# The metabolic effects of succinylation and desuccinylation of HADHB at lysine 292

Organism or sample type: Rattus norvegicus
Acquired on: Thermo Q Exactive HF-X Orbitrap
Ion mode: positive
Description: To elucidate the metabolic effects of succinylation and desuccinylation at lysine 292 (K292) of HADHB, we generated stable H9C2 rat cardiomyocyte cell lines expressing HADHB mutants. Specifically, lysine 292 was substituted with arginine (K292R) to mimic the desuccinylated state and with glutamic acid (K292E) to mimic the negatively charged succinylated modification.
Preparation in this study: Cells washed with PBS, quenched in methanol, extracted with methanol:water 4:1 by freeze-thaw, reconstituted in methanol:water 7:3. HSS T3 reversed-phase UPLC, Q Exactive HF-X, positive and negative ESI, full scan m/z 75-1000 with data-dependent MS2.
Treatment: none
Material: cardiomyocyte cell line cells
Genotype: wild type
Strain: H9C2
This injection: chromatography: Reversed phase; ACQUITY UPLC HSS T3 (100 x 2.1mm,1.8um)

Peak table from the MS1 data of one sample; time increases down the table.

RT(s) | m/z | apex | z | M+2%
182 | 341.6979 | 2.1e6 | 2 | -
182 | 280.1934 | 1.5e6 | - | -
182 | 157.0855 | 1.1e6 | - | -
182 | 162.0760 | 9.2e5 | - | -
182 | 147.0763 | 8.6e5 | - | -
182 | 228.5845 | 5.6e6 | 2 | -
182 | 456.1633 | 4.0e6 | 1 | -
182 | 295.0941 | 4.0e6 | - | -
182 | 269.6567 | 2.3e6 | - | -
182 | 254.1021 | 2.2e6 | - | -
182 | 528.6085 | 1.9e6 | - | -
182 | 654.3481 | 1.6e6 | - | -
182 | 493.2621 | 1.5e6 | - | -
182 | 579.3123 | 1.3e6 | - | -
182 | 616.3179 | 1.2e6 | - | -
182 | 419.3162 | 1.0e6 | - | -
182 | 578.4256 | 9.0e5 | - | -
183 | 653.6743 | 2.4e6 | - | -
183 | 528.7200 | 2.3e6 | - | -
183 | 251.1390 | 1.1e6 | - | -
183 | 135.1171 | 7.7e5 | - | -
183 | 619.6972 | 7.6e5 | - | -
184 | 986.3958 | 1.8e6 | 1 | -
184 | 474.2448 | 1.5e6 | - | -
184 | 213.1100 | 1.3e6 | - | -
184 | 529.1772 | 1.2e6 | - | -
184 | 451.7575 | 1.1e6 | - | -
184 | 169.0763 | 1.0e6 | - | -
184 | 410.7370 | 8.7e5 | - | -
184 | 522.2158 | 8.2e5 | - | -
184 | 493.7046 | 3.8e6 | 2 | -
184 | 428.7644 | 3.3e6 | 2 | -
184 | 178.0862 | 2.5e6 | - | -
184 | 188.1279 | 2.1e6 | - | -
184 | 255.1204 | 1.4e6 | - | -
184 | 473.9953 | 1.3e6 | 2 | -
184 | 549.8474 | 1.2e6 | - | -
184 | 566.0532 | 1.0e6 | - | -
184 | 278.1155 | 9.1e5 | - | -
185 | 433.8270 | 2.1e6 | - | -
185 | 421.7514 | 1.7e6 | 2 | -
185 | 434.0309 | 1.7e6 | - | -
185 | 610.1859 | 1.5e6 | - | -
185 | 539.4919 | 1.3e6 | - | -
185 | 464.7540 | 9.2e5 | - | -
185 | 99.5125 | 9.2e5 | - | -
185 | 149.1174 | 8.8e5 | - | -
185 | 206.9918 | 8.7e5 | - | -
185 | 310.1139 | 8.0e5 | - | -
186 | 102.0917 | 5.6e6 | - | -
186 | 243.1344 | 3.7e6 | - | -
186 | 332.2178 | 3.0e6 | - | -
186 | 508.7787 | 2.2e6 | - | -
186 | 376.2263 | 1.8e6 | - | -
186 | 592.6850 | 1.4e6 | - | -
186 | 428.2165 | 1.1e6 | - | -
186 | 83.0665 | 9.5e5 | - | -
186 | 539.2366 | 8.4e5 | - | -
187 | 172.1333 | 1.0e7 | 1 | -
187 | 176.1044 | 4.3e6 | - | -
187 | 509.7800 | 2.9e6 | - | -
187 | 509.5320 | 2.2e6 | 2 | -
187 | 336.1371 | 1.9e6 | - | -
187 | 552.7879 | 1.5e6 | - | -
187 | 403.2139 | 1.1e6 | - | -
187 | 203.0889 | 1.1e6 | - | -
187 | 160.0757 | 1.1e6 | - | -
187 | 279.0464 | 1.0e6 | - | -
187 | 217.1315 | 7.9e5 | - | -
188 | 219.1134 | 7.4e6 | 1 | -
188 | 614.2902 | 1.5e6 | - | -
188 | 98.0606 | 1.2e6 | - | -
188 | 403.4652 | 8.5e5 | - | -
188 | 559.3044 | 4.1e6 | 2 | -
188 | 110.0603 | 2.1e6 | - | -
188 | 466.2447 | 1.8e6 | 3 | -
188 | 745.3994 | 1.2e6 | - | -
188 | 193.1434 | 1.0e6 | - | -
188 | 274.0918 | 8.4e5 | - | -
188 | 147.0308 | 8.0e5 | - | -
189 | 559.5534 | 4.0e6 | 2 | -
189 | 316.2238 | 2.6e6 | - | -
189 | 346.2329 | 2.4e6 | - | -
189 | 281.0953 | 1.5e6 | - | -
189 | 360.2140 | 1.3e6 | - | -
189 | 373.2442 | 1.2e6 | - | -
189 | 475.8389 | 1.0e6 | - | -
189 | 549.1784 | 1.0e6 | - | -
189 | 476.0408 | 1.0e6 | - | -
190 | 432.2790 | 1.1e7 | 1 | -
190 | 215.1260 | 3.8e6 | - | -
190 | 502.5115 | 2.7e6 | 2 | -
190 | 502.2622 | 2.7e6 | 2 | -
190 | 415.2532 | 2.4e6 | - | -
190 | 475.6385 | 1.2e6 | - | -
190 | 226.1445 | 1.0e6 | - | -
190 | 453.2102 | 9.6e5 | - | -
190 | 462.1898 | 8.2e5 | - | -
191 | 437.2363 | 2.8e6 | - | -
191 | 244.1549 | 1.6e6 | - | -
191 | 305.1162 | 1.2e6 | - | -
191 | 536.2780 | 1.1e6 | - | -
191 | 132.0658 | 9.6e5 | - | -
191 | 266.1610 | 9.1e5 | - | -
191 | 202.1437 | 8.5e5 | - | -
191 | 375.1304 | 1.3e6 | - | -
191 | 366.2031 | 1.3e6 | - | -
192 | 756.4174 | 2.5e6 | 1 | -
192 | 442.9199 | 2.2e6 | 3 | -
192 | 572.3153 | 1.5e6 | 2 | -
192 | 381.2158 | 1.2e6 | - | -
192 | 525.2685 | 1.2e6 | - | -
192 | 528.6089 | 8.7e5 | - | -
193 | 394.2346 | 1.2e6 | - | -
193 | 196.0172 | 1.2e6 | - | -
193 | 374.2285 | 1.1e6 | - | -
194 | 202.0848 | 9.1e6 | - | -
194 | 91.0549 | 7.3e6 | - | -
194 | 162.0914 | 2.0e6 | - | -
194 | 497.7564 | 1.9e6 | - | -
194 | 321.1960 | 1.2e6 | - | -
194 | 267.1208 | 8.4e5 | - | -
194 | 187.0647 | 8.0e5 | - | -
194 | 497.5062 | 2.4e6 | 2 | -
194 | 598.2967 | 2.0e6 | 3 | -
194 | 163.0750 | 1.9e6 | - | -
194 | 364.2221 | 1.9e6 | - | -
194 | 679.3538 | 1.6e6 | - | -
194 | 780.0505 | 1.4e6 | 3 | -
194 | 679.0670 | 1.3e6 | - | -
194 | 891.6369 | 1.2e6 | - | -
194 | 158.5410 | 1.1e6 | - | -
194 | 146.9803 | 1.0e6 | - | -
194 | 691.3234 | 9.2e5 | - | -
194 | 355.0705 | 8.2e5 | - | -
194 | 103.0547 | 7.9e5 | - | -
194 | 99.5317 | 7.4e5 | - | -
195 | 745.7140 | 6.1e6 | 3 | -
195 | 322.1771 | 5.1e6 | - | -
195 | 183.1127 | 1.3e6 | - | -
195 | 342.2384 | 9.4e5 | - | -
195 | 213.9827 | 8.9e5 | - | -
196 | 160.0429 | 5.5e6 | - | -
196 | 242.1083 | 2.5e6 | - | -
196 | 274.1085 | 2.2e6 | - | -
197 | 116.1074 | 5.5e6 | - | -
197 | 478.2946 | 2.0e6 | 2 | -
197 | 703.0316 | 1.6e6 | 3 | -
197 | 612.1816 | 9.2e5 | - | -
197 | 503.1957 | 8.6e5 | - | -
197 | 202.9696 | 8.2e5 | - | -
197 | 126.0333 | 8.0e5 | - | -
197 | 136.0756 | 6.7e6 | - | -
197 | 245.5908 | 4.1e6 | 2 | -
197 | 120.0559 | 2.0e6 | - | -
197 | 277.1185 | 1.9e6 | - | -
197 | 459.2815 | 1.3e6 | - | -
197 | 216.0630 | 1.1e6 | - | -
197 | 552.5090 | 1.1e6 | - | -
197 | 302.2079 | 1.0e6 | - | -
197 | 786.1676 | 8.9e5 | - | -
197 | 394.1805 | 8.5e5 | - | -
198 | 476.3080 | 6.6e6 | 1 | -
198 | 490.1749 | 3.8e6 | 1 | -
198 | 212.1181 | 3.2e6 | - | -
198 | 197.0790 | 1.5e6 | - | -
198 | 291.1001 | 1.3e6 | - | -
198 | 485.4595 | 7.9e5 | - | -
199 | 435.2638 | 1.7e6 | 2 | -
199 | 481.2614 | 1.1e6 | - | -
199 | 380.2178 | 1.0e6 | - | -
199 | 485.2610 | 8.3e5 | - | -
200 | 318.1814 | 6.5e6 | 1 | -
200 | 233.0950 | 3.1e6 | - | -
200 | 673.3199 | 2.3e6 | 2 | -
200 | 262.1115 | 1.9e6 | - | -
200 | 669.3349 | 1.4e6 | - | -
200 | 186.1125 | 1.3e6 | - | -
200 | 530.2763 | 8.2e5 | - | -
200 | 222.1123 | 8.0e5 | - | -
200 | 501.7567 | 1.9e6 | - | -
200 | 220.0636 | 1.4e6 | - | -
201 | 111.1170 | 7.0e6 | 1 | -
201 | 557.5683 | 5.8e6 | 2 | -
201 | 626.0814 | 2.7e6 | 2 | -
201 | 446.8564 | 2.3e6 | - | -
201 | 743.0882 | 1.7e6 | 3 | -
201 | 447.0567 | 1.3e6 | - | -
201 | 575.1301 | 9.3e5 | - | -
201 | 167.1543 | 8.8e5 | - | -
201 | 329.1580 | 8.7e5 | - | -
202 | 446.4540 | 7.8e6 | - | -
202 | 557.8173 | 6.0e6 | 2 | -
202 | 446.6564 | 5.7e6 | - | -
202 | 188.1280 | 5.3e6 | - | -
202 | 344.2554 | 4.6e6 | 1 | -
202 | 170.1174 | 4.1e6 | - | -
202 | 210.1099 | 2.3e6 | - | -
202 | 142.1225 | 2.1e6 | - | -
202 | 625.8282 | 1.8e6 | 2 | -
202 | 300.0898 | 1.5e6 | - | -
202 | 462.7464 | 9.0e5 | - | -
202 | 645.8158 | 8.6e5 | 2 | -
202 | 237.1097 | 7.6e5 | - | -
203 | 446.2565 | 6.8e6 | - | -
203 | 288.0690 | 2.7e6 | 2 | -
203 | 151.0052 | 1.8e6 | - | -
203 | 676.3651 | 1.7e6 | 1 | -
203 | 462.4961 | 1.3e6 | - | -
203 | 457.8586 | 8.5e5 | - | -
203 | 209.1157 | 8.0e5 | - | -
203 | 350.2078 | 7.7e5 | - | -
203 | 342.2085 | 7.7e5 | - | -
203 | 107.0857 | 2.5e6 | - | -
203 | 313.1556 | 2.3e6 | - | -
203 | 602.3213 | 1.7e6 | - | -
203 | 139.0754 | 1.4e6 | - | -
203 | 272.1855 | 1.2e6 | - | -
203 | 616.3245 | 1.2e6 | - | -
203 | 585.8390 | 1.0e6 | - | -
203 | 83.0861 | 7.9e5 | - | -
204 | 245.1865 | 7.3e6 | 1 | -
204 | 123.1169 | 4.3e6 | - | -
204 | 604.2438 | 1.9e6 | - | -
204 | 470.1585 | 1.7e6 | - | -
204 | 174.1129 | 1.5e6 | - | -
204 | 610.3158 | 1.2e6 | - | -
204 | 312.8585 | 9.9e5 | - | -
204 | 439.1376 | 9.6e5 | - | -
204 | 94.5464 | 8.9e5 | - | -
204 | 158.1175 | 8.4e5 | - | -
205 | 520.3320 | 4.1e6 | - | -
205 | 169.1222 | 2.4e6 | - | -
206 | 381.1002 | 7.6e6 | 2 | -
206 | 258.1155 | 2.9e6 | - | -
206 | 298.1082 | 1.6e6 | - | -
206 | 224.0743 | 1.5e6 | - | -
206 | 491.6106 | 8.0e5 | - | -
206 | 438.1366 | 4.5e6 | - | -
206 | 109.0227 | 2.8e6 | - | -
206 | 412.2092 | 1.9e6 | - | -
206 | 202.0902 | 1.7e6 | - | -
206 | 204.1234 | 1.5e6 | - | -
206 | 617.9475 | 1.4e6 | - | -
206 | 170.0814 | 1.4e6 | - | -
206 | 593.7314 | 1.1e6 | - | -
206 | 192.0628 | 1.0e6 | - | -
206 | 126.0916 | 9.0e5 | - | -
206 | 211.0950 | 8.4e5 | - | -
207 | 408.2485 | 1.4e6 | - | -
207 | 85.0290 | 1.0e6 | - | -
208 | 322.1763 | 3.1e6 | - | -
208 | 199.0945 | 3.0e6 | - | -
208 | 464.2071 | 2.0e6 | - | -
208 | 420.1794 | 1.7e6 | - | -
208 | 177.1117 | 1.1e6 | - | -
208 | 474.0509 | 1.1e6 | - | -
208 | 136.9403 | 7.5e5 | - | -
209 | 228.1048 | 2.9e6 | - | -
209 | 505.8959 | 2.5e6 | - | -
209 | 260.1860 | 2.4e6 | - | -
209 | 222.1699 | 2.0e6 | - | -
209 | 211.1440 | 1.8e6 | - | -
209 | 128.1070 | 1.8e6 | - | -
209 | 473.8516 | 1.3e6 | - | -
209 | 149.1172 | 1.1e6 | - | -
209 | 366.2036 | 1.1e6 | - | -
209 | 126.0333 | 9.8e5 | - | -
209 | 206.0404 | 9.2e5 | - | -
209 | 318.1801 | 3.8e6 | - | -
209 | 631.6169 | 2.6e6 | - | -
209 | 631.8635 | 2.5e6 | - | -
209 | 301.0190 | 2.5e6 | - | -
209 | 558.4542 | 2.4e6 | - | -
209 | 558.3122 | 2.2e6 | - | -
209 | 142.0324 | 1.9e6 | - | -
209 | 612.1816 | 1.3e6 | - | -
209 | 95.0608 | 9.6e5 | - | -
209 | 144.0807 | 8.9e5 | - | -
209 | 163.1243 | 8.9e5 | - | -
209 | 106.0655 | 8.6e5 | - | -
210 | 94.0658 | 9.9e6 | - | -
210 | 420.7259 | 6.0e6 | 2 | -
210 | 505.2929 | 3.5e6 | - | -
210 | 840.4487 | 3.3e6 | - | -
210 | 441.0897 | 3.2e6 | - | -
210 | 531.1010 | 2.8e6 | - | -
210 | 709.7935 | 2.0e6 | - | -
210 | 377.0974 | 1.8e6 | - | -
210 | 195.1000 | 1.6e6 | - | -
210 | 445.3033 | 1.6e6 | - | -
210 | 176.0705 | 1.5e6 | - | -
210 | 160.0365 | 1.2e6 | - | -
210 | 160.0344 | 1.2e6 | - | -
210 | 262.1466 | 1.1e6 | - | -
210 | 224.5351 | 1.1e6 | - | -
210 | 89.0795 | 1.0e6 | - | -
210 | 135.0805 | 1.0e6 | - | -
211 | 505.6943 | 3.6e6 | - | -
211 | 353.0501 | 3.3e6 | - | -
211 | 564.3585 | 3.1e6 | - | -
211 | 387.1433 | 2.4e6 | - | -
211 | 290.1421 | 2.3e6 | - | -
211 | 664.1228 | 1.9e6 | - | -
211 | 579.8020 | 1.8e6 | - | -
211 | 631.3606 | 1.7e6 | - | -
211 | 473.6523 | 1.7e6 | - | -
211 | 203.0818 | 1.5e6 | - | -
211 | 274.1110 | 1.3e6 | - | -
211 | 655.2378 | 1.2e6 | - | -
211 | 217.1801 | 1.2e6 | - | -
211 | 264.1240 | 1.1e6 | - | -
211 | 199.1327 | 1.1e6 | - | -
211 | 375.0692 | 1.0e6 | - | -
212 | 378.2391 | 4.2e6 | - | -
212 | 105.1107 | 2.0e6 | - | -
212 | 151.0968 | 1.4e6 | - | -
212 | 220.0970 | 1.4e6 | - | -
212 | 146.0190 | 1.3e6 | - | -
212 | 415.2918 | 1.2e6 | - | -
212 | 446.1961 | 1.0e6 | - | -
212 | 195.0878 | 8.4e5 | - | -
212 | 102.0380 | 8.3e5 | - | -
212 | 219.0007 | 8.2e5 | - | -
212 | 604.3692 | 4.6e6 | 2 | -
212 | 97.0652 | 3.5e6 | - | -
212 | 531.3002 | 2.7e6 | - | -
212 | 531.5041 | 2.3e6 | - | -
212 | 519.1379 | 1.4e6 | - | -
212 | 113.0964 | 1.2e6 | - | -
212 | 95.0444 | 1.1e6 | - | -
212 | 292.1003 | 9.7e5 | - | -
212 | 187.0647 | 9.1e5 | - | -
213 | 80.0500 | 9.9e6 | - | -
213 | 91.0546 | 7.7e6 | - | -
213 | 263.1212 | 6.9e6 | - | -
213 | 270.1121 | 6.4e6 | 1 | -
213 | 192.1021 | 6.0e6 | - | -
213 | 505.4948 | 4.2e6 | - | -
213 | 220.0427 | 3.3e6 | - | -
213 | 707.2224 | 2.1e6 | - | -
213 | 626.3833 | 1.9e6 | - | -
213 | 609.7579 | 1.6e6 | - | -
213 | 309.0851 | 1.5e6 | - | -
213 | 520.1403 | 1.5e6 | - | -
213 | 163.1411 | 1.2e6 | - | -
213 | 132.0658 | 1.1e6 | - | -
213 | 130.4922 | 1.1e6 | - | -
213 | 82.0656 | 9.2e5 | - | -
214 | 88.2807 | 8.7e6 | - | -
214 | 217.0644 | 5.2e6 | - | -
214 | 727.2098 | 4.1e6 | 1 | -
214 | 391.0738 | 2.9e6 | - | -
214 | 177.1020 | 2.4e6 | - | -
214 | 526.0286 | 2.3e6 | - | -
214 | 312.1262 | 2.1e6 | - | -
214 | 88.5279 | 2.1e6 | - | -
214 | 129.0911 | 2.0e6 | - | -
214 | 301.1869 | 1.6e6 | - | -
214 | 578.5600 | 1.2e6 | - | -
214 | 611.1828 | 1.2e6 | - | -
214 | 87.0268 | 1.1e6 | - | -
214 | 417.0251 | 8.4e5 | - | -
215 | 397.0799 | 2.9e6 | - | -
215 | 189.0692 | 2.8e6 | - | -
215 | 97.9919 | 2.7e6 | - | -
215 | 339.0997 | 2.3e6 | - | -
215 | 152.0163 | 2.1e6 | - | -
215 | 359.1344 | 2.0e6 | - | -
215 | 575.8580 | 1.9e6 | - | -
215 | 307.1113 | 1.5e6 | - | -
215 | 88.5312 | 1.4e6 | - | -
215 | 112.0221 | 1.2e6 | - | -
215 | 376.2243 | 1.2e6 | - | -
215 | 110.0249 | 1.2e6 | - | -
215 | 100.0397 | 1.0e6 | - | -
215 | 150.0583 | 9.9e5 | - | -
215 | 171.1378 | 8.8e5 | - | -
215 | 182.0812 | 8.7e5 | - | -
215 | 100.0219 | 8.5e5 | - | -
215 | 202.0897 | 2.1e6 | - | -
215 | 610.1784 | 1.8e6 | - | -
215 | 525.7761 | 1.8e6 | - | -
215 | 499.4624 | 1.5e6 | - | -
215 | 783.4063 | 1.5e6 | 3 | -
215 | 208.0969 | 1.1e6 | - | -
215 | 261.0877 | 9.3e5 | - | -
216 | 84.0812 | 8.0e6 | - | -
216 | 609.4740 | 2.9e6 | - | -
216 | 609.3302 | 2.3e6 | - | -
216 | 654.3494 | 2.3e6 | - | -
216 | 155.1182 | 2.1e6 | - | -
216 | 609.6143 | 2.0e6 | - | -
216 | 499.2566 | 1.7e6 | - | -
216 | 710.8808 | 1.5e6 | - | -
216 | 301.0192 | 1.1e6 | - | -
216 | 308.2792 | 1.0e6 | - | -
216 | 302.0842 | 9.7e5 | - | -
217 | 798.0877 | 1.9e6 | 3 | -
217 | 211.1443 | 1.7e6 | - | -
